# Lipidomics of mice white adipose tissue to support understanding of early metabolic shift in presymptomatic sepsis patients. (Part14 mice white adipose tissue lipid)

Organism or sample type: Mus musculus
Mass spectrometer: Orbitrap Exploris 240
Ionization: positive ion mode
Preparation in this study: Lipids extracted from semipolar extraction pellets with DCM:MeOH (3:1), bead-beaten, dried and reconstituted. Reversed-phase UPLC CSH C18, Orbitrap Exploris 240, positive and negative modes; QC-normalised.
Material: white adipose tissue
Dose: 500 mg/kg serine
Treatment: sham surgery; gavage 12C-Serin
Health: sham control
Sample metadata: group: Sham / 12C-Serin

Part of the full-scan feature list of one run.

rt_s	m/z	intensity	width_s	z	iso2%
930	1064.293	1.9e5	3	2	-
930	724.718	1.8e5	5	-	-
930	944.772	1.8e5	3	1	-
930	996.823	1.7e5	3	-	-
930	1001.779	1.7e5	3	1	-
931	919.759	1.1e6	9	-	-
931	1231.421	1.1e6	3	1	70
931	1230.421	8.0e5	3	-	-
931	923.711	7.2e5	5	1	26
931	939.684	6.5e5	4	1	-
931	974.817	4.5e5	4	1	28
931	960.802	2.7e5	4	-	-
931	1287.483	1.7e5	3	1	72
932	884.771	1.3e6	6	1	-
933	1072.304	3.0e5	3	-	-
933	615.490	2.0e5	4	-	-
933	882.755	1.9e5	3	1	-
933	245.100	1.6e5	65	-	-
933	608.385	1.6e5	5	-	-
934	942.687	1.6e5	5	-	-
934	739.886	1.6e5	3	-	-
934	961.815	5.5e5	5	1	-
934	481.413	3.8e5	3	2	-
934	958.671	1.8e5	6	-	-
936	1440.421	4.9e5	3	1	-
936	804.707	4.6e5	5	1	-
936	778.692	2.6e5	9	1	-
936	709.516	2.0e5	15	-	-
936	840.123	2.0e5	11	-	-
936	809.663	1.9e5	7	1	-
936	762.892	1.6e5	7	-	-
936	1068.349	2.9e5	4	1	65
936	1062.783	1.7e5	6	-	-
937	935.781	5.9e5	4	-	-
937	978.849	5.0e5	4	1	-
937	964.832	4.3e5	4	1	-
937	203.086	4.0e5	5	-	-
937	908.771	3.3e5	4	1	-
937	934.881	2.4e5	7	1	-
937	957.668	2.1e5	4	-	-
937	794.582	1.9e5	8	-	-
937	720.538	1.7e5	10	-	-
937	779.245	1.7e5	3	-	-
937	227.451	1.5e5	5	-	-
938	1101.806	5.2e5	3	2	-
938	1259.398	4.0e5	3	1	-
938	811.102	2.4e5	3	-	-
938	984.686	2.4e5	3	-	-
938	1105.298	1.7e5	3	-	-
938	716.520	1.6e5	3	-	-
938	830.724	1.6e6	4	1	19
938	1202.333	9.8e5	4	1	-
938	886.785	7.1e5	5	1	20
938	1000.832	5.0e5	3	1	-
938	986.818	3.4e5	4	1	-
938	972.800	2.5e5	4	1	-
938	1258.397	2.5e5	3	-	-
938	920.197	2.1e5	3	2	-
938	774.566	2.0e5	11	-	-
938	332.331	1.7e5	53	-	-
938	1035.684	1.7e5	7	-	-
938	1028.283	1.5e5	3	-	-
939	949.726	7.3e5	4	1	-
939	965.700	6.7e5	4	1	59
939	835.678	5.7e5	5	1	-
939	851.653	3.9e5	4	-	-
940	856.739	1.4e6	8	1	-
940	861.695	6.7e5	7	1	17
940	877.669	4.1e5	7	1	25
940	1187.395	2.3e5	3	1	75
940	1186.395	1.9e5	3	-	-
942	796.739	2.8e5	10	1	-
942	766.692	8.3e5	5	1	24
942	740.677	4.9e5	6	1	-
942	771.648	4.0e5	5	1	-
942	822.753	3.8e5	6	1	-
942	778.610	3.2e5	3	2	-
942	745.629	2.6e5	5	1	-
942	787.622	2.0e5	4	1	-
943	808.740	1.6e5	5	1	-
944	1304.440	6.9e5	3	1	-
944	903.684	3.5e5	5	1	-
944	1362.504	1.8e5	3	-	-
944	882.755	1.2e6	5	1	-
944	887.710	5.7e5	5	1	16
945	797.663	1.9e6	5	1	18
945	813.637	9.5e5	5	1	23
945	834.754	8.6e5	5	1	18
945	1138.811	3.2e5	3	2	-
946	967.715	3.0e5	3	1	-
946	892.797	2.1e5	5	1	-
946	758.222	1.8e5	11	-	-
946	976.833	1.6e6	5	1	30
946	941.699	1.4e6	5	1	-
946	946.786	1.3e6	5	1	-
946	951.743	4.2e5	4	-	-
946	988.834	2.6e5	5	-	-
946	918.812	2.3e5	3	-	-
947	962.818	1.2e6	4	1	27
947	948.800	9.3e5	5	1	-
947	1002.847	3.9e5	5	1	-
948	637.018	6.5e5	3	2	-
948	672.411	1.8e5	40	-	-
948	859.754	3.0e5	5	-	-
948	710.394	2.8e5	9	-	-
948	584.473	2.2e5	7	-	-
949	885.769	7.2e5	9	-	-
949	934.674	3.8e5	3	-	-
949	473.377	1.7e5	20	-	-
950	884.768	6.7e5	7	-	-
950	614.484	3.0e5	11	-	-
950	944.701	4.8e5	3	-	-
950	972.801	4.7e5	4	-	-
950	217.692	2.7e5	4	-	-
951	1277.354	1.1e6	3	1	76
951	1276.353	6.0e5	4	-	-
951	961.686	5.0e5	7	-	-
952	911.785	9.1e5	8	-	-
952	780.708	6.2e5	7	-	-
952	879.729	4.8e5	5	-	-
952	708.724	2.9e5	7	-	-
952	910.785	9.3e5	5	-	-
952	868.740	5.5e5	4	-	-
952	227.452	5.2e5	5	-	-
952	224.446	5.2e5	3	-	-
952	572.436	4.0e5	8	-	-
952	514.396	2.9e5	5	-	-
953	980.866	1.8e6	5	1	35
953	897.890	1.8e6	4	-	-
953	897.865	1.4e6	4	-	-
953	969.715	1.0e6	5	1	-
953	224.196	6.6e5	4	-	-
953	960.687	6.4e5	7	-	-
953	959.684	5.4e5	5	-	-
953	754.690	5.3e5	6	-	-
953	526.431	5.1e5	11	-	-
953	242.121	4.1e5	9	-	-
954	937.797	9.3e5	5	-	-
954	599.503	6.0e5	3	-	-
954	1176.821	5.9e5	5	1	-
954	927.882	5.0e5	3	-	-
954	764.572	4.0e5	9	-	-
954	683.601	1.7e6	8	1	-
954	986.701	5.9e5	5	1	-
954	942.837	4.1e5	7	-	-
955	806.723	1.2e6	7	1	-
955	1379.460	7.0e5	3	1	87
956	728.659	1.5e6	9	1	-
956	976.832	1.2e6	4	1	-
956	925.727	8.6e5	3	-	-
956	989.845	8.2e5	3	1	-
956	1002.850	7.5e5	3	1	-
956	962.817	5.6e5	3	1	-
956	988.831	3.9e5	3	-	-
956	495.930	3.2e5	3	-	-
956	258.098	1.8e5	9	-	-
956	888.801	1.5e6	5	1	-
956	951.743	6.7e5	4	-	-
956	941.700	6.4e5	4	1	-
956	967.714	4.8e5	3	1	-
956	703.633	3.8e5	7	-	-
956	974.817	3.3e5	3	-	-
956	875.790	3.1e5	4	-	-
956	440.358	2.3e5	9	-	-
956	702.214	1.9e5	9	-	-
956	220.935	1.8e5	10	-	-
956	338.342	1.6e5	9	-	-
956	602.447	1.5e5	9	-	-
957	837.694	1.1e6	4	1	16
957	964.833	1.0e6	5	1	-
957	721.552	7.6e5	7	-	-
957	853.668	5.1e5	3	1	-
957	811.678	2.9e5	6	-	-
957	811.605	1.5e5	8	-	-
958	288.922	5.1e5	12	-	-
958	863.270	2.0e5	3	1	-
958	915.820	1.5e6	7	-	-
958	685.436	1.7e5	8	-	-
959	879.684	1.5e6	5	1	24
959	722.561	3.8e5	9	-	-
959	226.952	3.0e5	9	-	-
960	295.957	3.5e5	10	-	-
960	1212.829	2.5e5	3	2	-
960	371.240	2.2e5	9	-	-
960	628.195	2.0e5	9	-	-
960	905.699	1.5e6	4	1	27
960	941.836	1.3e6	5	-	-
962	1351.373	7.3e5	4	1	89
962	953.759	6.4e5	4	1	25
962	1350.372	5.0e5	3	-	-
962	969.731	4.3e5	5	1	48
962	990.848	3.6e5	4	-	-
962	468.389	2.7e5	10	-	-
962	915.741	1.9e5	3	-	-
963	943.715	1.9e6	4	1	-
963	948.802	1.6e6	7	1	-
963	964.834	1.5e6	5	1	-
963	799.679	1.3e6	4	1	-
963	768.708	9.7e5	7	1	20
963	836.771	7.6e5	4	1	-
